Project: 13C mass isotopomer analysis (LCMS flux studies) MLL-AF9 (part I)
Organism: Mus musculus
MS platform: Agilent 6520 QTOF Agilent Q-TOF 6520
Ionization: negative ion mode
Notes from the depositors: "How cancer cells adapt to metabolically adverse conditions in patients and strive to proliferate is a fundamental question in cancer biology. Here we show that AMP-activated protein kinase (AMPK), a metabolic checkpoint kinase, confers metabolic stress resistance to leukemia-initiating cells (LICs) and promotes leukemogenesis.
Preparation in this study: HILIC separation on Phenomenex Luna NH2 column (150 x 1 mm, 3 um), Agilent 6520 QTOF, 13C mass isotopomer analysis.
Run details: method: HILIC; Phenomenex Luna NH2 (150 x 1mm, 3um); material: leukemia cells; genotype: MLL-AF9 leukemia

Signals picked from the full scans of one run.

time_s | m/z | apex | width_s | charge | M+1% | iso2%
1024 | 82.066 | 6.5e3 | 9 | 1 | 8 | -
1024 | 249.029 | 5.6e3 | 17 | - | - | -
1025 | 248.023 | 1.6e4 | 7 | - | - | -
1031 | 175.026 | 1.7e4 | 7 | - | - | -
1031 | 157.013 | 9.1e3 | 8 | 1 | 10 | -
1039 | 579.026 | 9.4e3 | 9 | 1 | 19 | 8
1041 | 742.068 | 5.5e3 | 10 | 1 | 38 | -
1050 | 196.975 | 1.0e4 | 10 | - | - | -
1056 | 154.946 | 5.0e3 | 69 | - | - | -
1063 | 402.009 | 1.3e4 | 9 | 1 | 15 | -
1063 | 247.040 | 9.2e3 | 127 | - | - | -
1065 | 168.989 | 9.0e3 | 9 | - | - | -
1067 | 154.945 | 5.0e3 | 24 | - | - | -
1076 | 402.994 | 3.7e4 | 9 | 1 | 13 | 5
1080 | 426.021 | 1.8e5 | 10 | 1 | 15 | 3
1080 | 499.950 | 9.1e3 | 11 | 1 | 15 | 41
1080 | 463.976 | 8.8e3 | 10 | 1 | 14 | -
1081 | 503.998 | 5.4e3 | 9 | 1 | 15 | -
1083 | 248.972 | 1.0e4 | 60 | 1 | 5 | -
1110 | 332.915 | 5.6e3 | 139 | - | - | -
1119 | 462.065 | 2.4e4 | 10 | 1 | 19 | 5
1122 | 338.988 | 1.9e4 | 11 | 1 | 8 | -
1127 | 154.946 | 6.0e3 | 67 | - | - | -
1128 | 442.016 | 1.1e4 | 11 | 1 | 16 | 6
1130 | 426.021 | 8.5e3 | 13 | 1 | 18 | 6
1131 | 505.988 | 8.5e4 | 11 | 1 | 13 | 4
1131 | 543.942 | 1.4e4 | 12 | 1 | 16 | 13
1131 | 146.865 | 6.3e3 | 223 | - | - | -
1131 | 579.911 | 5.7e3 | 11 | 1 | 23 | 59
1132 | 144.868 | 6.8e3 | 318 | - | - | -
1132 | 527.968 | 5.5e3 | 12 | 1 | 19 | -
1136 | 482.960 | 1.5e4 | 13 | 1 | 14 | 5
1140 | 247.040 | 8.5e3 | 141 | - | - | -
1146 | 248.971 | 7.3e3 | 96 | - | - | -
1186 | 248.970 | 5.7e3 | 12 | - | - | -
1290 | 259.919 | 1.1e4 | 501 | - | - | -
1296 | 276.930 | 7.5e3 | 229 | - | - | -
1303 | 314.904 | 6.1e3 | 444 | - | - | -
1308 | 232.923 | 9.1e3 | 163 | - | - | -
1314 | 276.929 | 7.7e3 | 275 | - | - | -
1316 | 330.917 | 1.6e4 | 501 | - | - | -
1317 | 146.864 | 5.1e3 | 260 | - | - | -
1319 | 332.914 | 7.7e3 | 444 | - | - | -
1334 | 380.904 | 6.3e3 | 330 | - | - | -
1341 | 312.906 | 1.3e4 | 442 | - | - | -
1346 | 258.919 | 5.3e4 | 501 | - | - | -
1356 | 257.923 | 1.5e4 | 459 | - | - | -
1371 | 260.917 | 7.9e3 | 451 | - | - | -
1489 | 336.896 | 1.1e4 | 309 | - | - | -
1579 | 172.956 | 3.0e4 | 313 | - | - | -
1579 | 208.932 | 1.0e4 | 424 | - | - | -
1581 | 232.922 | 1.5e4 | 286 | - | - | -
1581 | 664.319 | 6.4e3 | 11 | 1 | 43 | 59
1584 | 154.945 | 1.6e4 | 300 | - | - | -
1585 | 136.935 | 5.0e3 | 310 | - | - | -
1603 | 235.180 | 2.1e4 | 10 | - | - | -
1603 | 271.154 | 1.4e4 | 7 | - | - | -
1610 | 271.100 | 5.6e4 | 10 | 1 | 19 | 7
1610 | 59.014 | 3.2e4 | 10 | 1 | 3 | -
1610 | 211.078 | 2.5e4 | 11 | 1 | 18 | 6
1610 | 325.033 | 1.9e4 | 15 | 1 | 21 | 41
1610 | 93.034 | 1.3e4 | 11 | 1 | 8 | -
1610 | 289.058 | 8.8e3 | 14 | 1 | 31 | -
1610 | 487.280 | 6.0e3 | 54 | - | - | -
1611 | 447.017 | 8.6e3 | 11 | 1 | 38 | 47
1611 | 563.116 | 7.8e3 | 8 | 1 | 49 | 53
1612 | 247.041 | 6.2e3 | 41 | - | - | -
1612 | 265.147 | 5.1e3 | 7 | - | - | -
1613 | 297.152 | 1.0e4 | 7 | 1 | 17 | -
1615 | 399.051 | 3.0e4 | 15 | 1 | 30 | 48
1616 | 239.059 | 5.3e3 | 9 | 1 | 26 | -
1616 | 223.027 | 5.1e3 | 8 | 1 | 17 | 22
1617 | 311.168 | 2.0e4 | 8 | 1 | 21 | 9
1621 | 255.231 | 2.3e4 | 10 | 1 | 18 | -
1621 | 325.183 | 1.2e4 | 8 | 1 | 25 | 11
1622 | 281.248 | 5.1e3 | 10 | 1 | 25 | -
1623 | 285.097 | 1.5e5 | 9 | 1 | 23 | 9
1623 | 321.074 | 3.1e4 | 9 | 1 | 25 | 41
1623 | 247.040 | 7.6e3 | 21 | 1 | 17 | -
1623 | 347.107 | 5.3e3 | 9 | - | - | -
1624 | 345.116 | 3.7e4 | 9 | 1 | 28 | -
1625 | 459.017 | 1.6e4 | 12 | 1 | 37 | 62
1626 | 473.069 | 1.4e4 | 10 | 1 | 35 | 51
1626 | 339.198 | 8.3e3 | 8 | 1 | 25 | -
1632 | 519.109 | 3.0e5 | 17 | 1 | 37 | 49
1632 | 283.263 | 7.1e3 | 16 | 1 | 21 | -
1635 | 383.066 | 2.9e4 | 10 | 1 | 25 | 74
1635 | 347.089 | 5.9e3 | 11 | - | - | -
1639 | 533.036 | 1.4e4 | 15 | 1 | 40 | 59
1639 | 547.096 | 6.9e3 | 17 | 1 | 39 | 52
1640 | 395.092 | 2.0e4 | 12 | 1 | 35 | 51
1641 | 359.116 | 4.0e4 | 11 | 1 | 36 | 17
1641 | 223.027 | 6.5e3 | 10 | 1 | 24 | 21
1645 | 579.075 | 7.6e4 | 15 | 1 | 42 | 56
1645 | 543.099 | 2.3e4 | 14 | 1 | 47 | 45
1646 | 405.155 | 5.8e5 | 12 | 1 | 30 | 11
1646 | 465.174 | 2.7e5 | 13 | 1 | 34 | 13
1646 | 599.230 | 2.3e4 | 10 | 1 | 51 | 22
1646 | 760.512 | 1.2e4 | 34 | 1 | 51 | -
1646 | 819.306 | 6.0e3 | 9 | 1 | 56 | 35
1646 | 311.113 | 5.7e3 | 14 | 1 | 31 | -
1647 | 441.131 | 2.2e6 | 18 | 1 | 32 | 43
1647 | 593.127 | 5.1e4 | 14 | 1 | 45 | 56
1647 | 539.140 | 1.1e4 | 12 | 1 | 50 | 26
1647 | 597.115 | 6.2e3 | 17 | 1 | 36 | -
1647 | 471.259 | 5.4e3 | 66 | 2 | 48 | -
1648 | 811.530 | 5.5e3 | 37 | - | - | -
1649 | 943.530 | 6.4e3 | 47 | 1 | 52 | -
1655 | 810.527 | 1.1e4 | 37 | - | - | -
1655 | 619.433 | 7.9e3 | 55 | 1 | 40 | 32
1656 | 455.059 | 1.5e4 | 8 | 1 | 39 | 62
1656 | 645.448 | 1.1e4 | 55 | 1 | 48 | -
1656 | 479.104 | 6.6e3 | 9 | - | - | -
1657 | 653.094 | 4.9e4 | 16 | 1 | 50 | 67
1657 | 599.110 | 5.5e3 | 20 | 1 | 42 | -
1660 | 399.051 | 6.5e3 | 199 | - | - | -
1661 | 469.111 | 1.6e4 | 12 | 1 | 39 | 52
1661 | 433.136 | 7.2e3 | 12 | - | - | -
1664 | 786.528 | 1.5e5 | 50 | 1 | 46 | -
1664 | 667.146 | 2.0e4 | 13 | 1 | 49 | 61
1669 | 479.172 | 3.3e4 | 16 | 1 | 42 | 19
1670 | 515.150 | 1.9e5 | 16 | 1 | 38 | 48
1670 | 788.534 | 2.0e4 | 52 | - | - | -
1673 | 713.185 | 1.3e5 | 17 | 1 | 52 | 60
1673 | 659.197 | 2.4e4 | 16 | 1 | 53 | 30
1673 | 465.128 | 1.8e4 | 31 | 1 | 38 | -
1674 | 714.507 | 9.6e3 | 89 | - | - | -
1680 | 727.114 | 1.0e4 | 25 | 1 | 57 | 72
1682 | 741.170 | 5.9e3 | 20 | 1 | 60 | 58
1683 | 737.177 | 6.9e3 | 31 | 1 | 61 | -
1685 | 773.153 | 9.3e4 | 29 | 1 | 59 | 68
1685 | 833.119 | 6.5e3 | 25 | 1 | 68 | 77
1685 | 719.172 | 5.5e3 | 32 | 1 | 60 | 37
1686 | 577.123 | 2.7e4 | 26 | 1 | 44 | 50
1687 | 543.136 | 6.3e3 | 20 | 1 | 50 | 58
1689 | 575.117 | 4.2e4 | 26 | 1 | 42 | -
1690 | 778.150 | 6.0e3 | 31 | 1 | 34 | -
1691 | 746.538 | 5.1e3 | 52 | 1 | 52 | -
1695 | 593.158 | 5.8e3 | 25 | 1 | 32 | -
1696 | 787.204 | 1.6e4 | 20 | 1 | 58 | 62
1697 | 589.169 | 4.3e4 | 19 | 1 | 47 | 58
1697 | 553.192 | 7.8e3 | 16 | 1 | 43 | 32
1699 | 733.216 | 5.1e3 | 22 | 1 | 58 | 46
1701 | 740.523 | 6.7e3 | 101 | - | - | -
1707 | 635.209 | 5.9e5 | 22 | 1 | 46 | 52
1707 | 599.231 | 7.0e4 | 22 | 1 | 48 | 22
1712 | 847.172 | 1.2e4 | 33 | 1 | 70 | 78
1712 | 812.544 | 9.3e3 | 62 | 1 | 52 | -
1714 | 649.470 | 7.6e3 | 137 | - | - | -
1715 | 674.484 | 1.4e4 | 144 | - | - | -
1715 | 850.173 | 5.5e3 | 31 | 1 | 66 | 27
1716 | 465.132 | 8.8e3 | 50 | 1 | 44 | -
1718 | 367.243 | 5.6e4 | 57 | 1 | 24 | 37
1718 | 647.464 | 4.0e4 | 146 | - | - | -
1718 | 579.076 | 7.3e3 | 155 | - | - | -
1719 | 671.464 | 7.3e3 | 122 | - | - | -
1719 | 649.137 | 6.1e3 | 43 | - | - | -
1720 | 391.288 | 1.3e4 | 73 | 1 | 30 | -
1720 | 370.243 | 5.9e3 | 35 | - | - | -
1722 | 648.468 | 1.7e4 | 143 | - | - | -
1724 | 722.512 | 4.5e4 | 107 | - | - | -
1726 | 772.549 | 9.4e3 | 43 | 1 | 48 | -
1728 | 695.175 | 1.5e5 | 29 | 1 | 51 | 60
1729 | 663.189 | 1.1e4 | 26 | 1 | 53 | 68
1730 | 719.217 | 5.2e3 | 35 | - | - | -
1732 | 910.261 | 7.6e3 | 30 | 1 | 53 | -
1733 | 907.262 | 1.8e4 | 31 | 1 | 68 | -
1734 | 723.512 | 2.6e4 | 112 | - | - | -
1734 | 443.239 | 1.4e4 | 41 | - | - | -
1734 | 445.235 | 7.4e3 | 41 | 1 | 30 | 17
1738 | 709.226 | 2.1e4 | 27 | 1 | 58 | 63
1738 | 909.261 | 1.4e4 | 32 | - | - | -
1739 | 702.516 | 5.7e3 | 276 | - | - | -
1741 | 393.276 | 1.8e4 | 21 | 1 | 24 | 38
1741 | 417.320 | 6.2e3 | 20 | 1 | 29 | -
1742 | 673.480 | 3.2e4 | 144 | - | - | -
1743 | 701.512 | 1.2e4 | 280 | - | - | -
1743 | 837.550 | 1.2e4 | 49 | - | - | -
1743 | 749.530 | 6.4e3 | 143 | - | - | -
1744 | 675.492 | 1.4e4 | 241 | 1 | 38 | -
1745 | 853.275 | 8.9e3 | 29 | 1 | 76 | -
1746 | 633.485 | 1.3e4 | 276 | - | - | -
1746 | 748.528 | 1.1e4 | 148 | - | - | -
1752 | 865.572 | 1.3e4 | 52 | 1 | 26 | -
1752 | 838.556 | 1.1e4 | 46 | 1 | 43 | 15
1752 | 768.532 | 6.1e3 | 158 | - | - | -
1753 | 863.566 | 8.8e4 | 49 | - | - | -
1755 | 967.230 | 1.8e4 | 46 | - | - | -
1755 | 969.229 | 1.5e4 | 44 | 1 | 57 | 32
1756 | 864.569 | 4.4e4 | 50 | - | - | -
1759 | 968.231 | 1.3e4 | 46 | - | - | -
1759 | 1027.196 | 5.8e3 | 51 | 1 | 77 | -
1765 | 769.193 | 5.7e3 | 54 | 1 | 57 | -
1765 | 1029.195 | 5.3e3 | 53 | 1 | 65 | -
1779 | 390.310 | 6.7e3 | 63 | - | - | -
1780 | 365.263 | 9.0e3 | 52 | 1 | 31 | -
1780 | 465.134 | 7.4e3 | 14 | 1 | 42 | -
1781 | 889.581 | 1.2e4 | 57 | 1 | 55 | 20
1782 | 389.308 | 2.0e4 | 72 | - | - | -
1783 | 574.495 | 9.9e3 | 122 | - | - | -
1790 | 788.544 | 8.6e4 | 57 | 1 | 47 | 14
1793 | 829.284 | 6.0e4 | 43 | 1 | 65 | 66
1793 | 793.308 | 7.0e3 | 34 | - | - | -
1801 | 796.547 | 1.2e4 | 173 | - | - | -
1805 | 818.591 | 9.0e3 | 163 | 1 | 53 | -
1807 | 795.550 | 1.3e4 | 168 | - | - | -
1810 | 249.030 | 7.1e3 | 44 | - | - | -
1811 | 794.547 | 2.6e4 | 174 | - | - | -
1811 | 311.167 | 6.1e3 | 205 | - | - | -
1833 | 889.251 | 8.9e3 | 72 | 1 | 74 | 75
1840 | 745.556 | 7.8e3 | 218 | - | - | -
1843 | 698.512 | 6.1e4 | 88 | 1 | 55 | -
1845 | 744.554 | 1.5e4 | 224 | - | - | -
1850 | 249.029 | 6.1e3 | 7 | - | - | -
1852 | 700.517 | 1.2e4 | 125 | - | - | -
1857 | 724.523 | 1.9e4 | 194 | 1 | 49 | -
1875 | 525.319 | 6.1e3 | 62 | - | - | -
1879 | 516.282 | 8.1e3 | 75 | - | - | -
1884 | 517.278 | 1.2e4 | 69 | - | - | -
1885 | 515.280 | 1.9e4 | 78 | - | - | -
1894 | 823.571 | 6.2e3 | 125 | 1 | 35 | -
1900 | 820.564 | 3.0e4 | 122 | - | - | -
1900 | 822.566 | 1.5e4 | 115 | - | - | -
1903 | 821.571 | 1.5e4 | 117 | - | - | -
1913 | 996.012 | 1.2e4 | 7 | 1 | 23 | -
1914 | 1023.362 | 8.6e3 | 93 | - | - | -
1917 | 1025.362 | 7.4e3 | 89 | - | - | -
1917 | 1024.364 | 6.9e3 | 84 | - | - | -
1964 | 754.552 | 9.7e3 | 139 | 1 | 46 | -
1965 | 249.030 | 5.7e3 | 16 | - | - | -
1987 | 716.523 | 1.5e4 | 108 | - | - | -
1996 | 717.526 | 7.1e3 | 112 | - | - | -
2006 | 890.639 | 9.9e3 | 78 | - | - | -
2009 | 996.013 | 1.2e4 | 4 | 1 | 22 | -
2009 | 781.571 | 7.9e3 | 151 | - | - | -
2016 | 766.539 | 6.4e4 | 102 | 1 | 48 | -
2017 | 891.639 | 5.9e3 | 81 | - | - | -
2059 | 249.030 | 5.6e3 | 14 | - | - | -
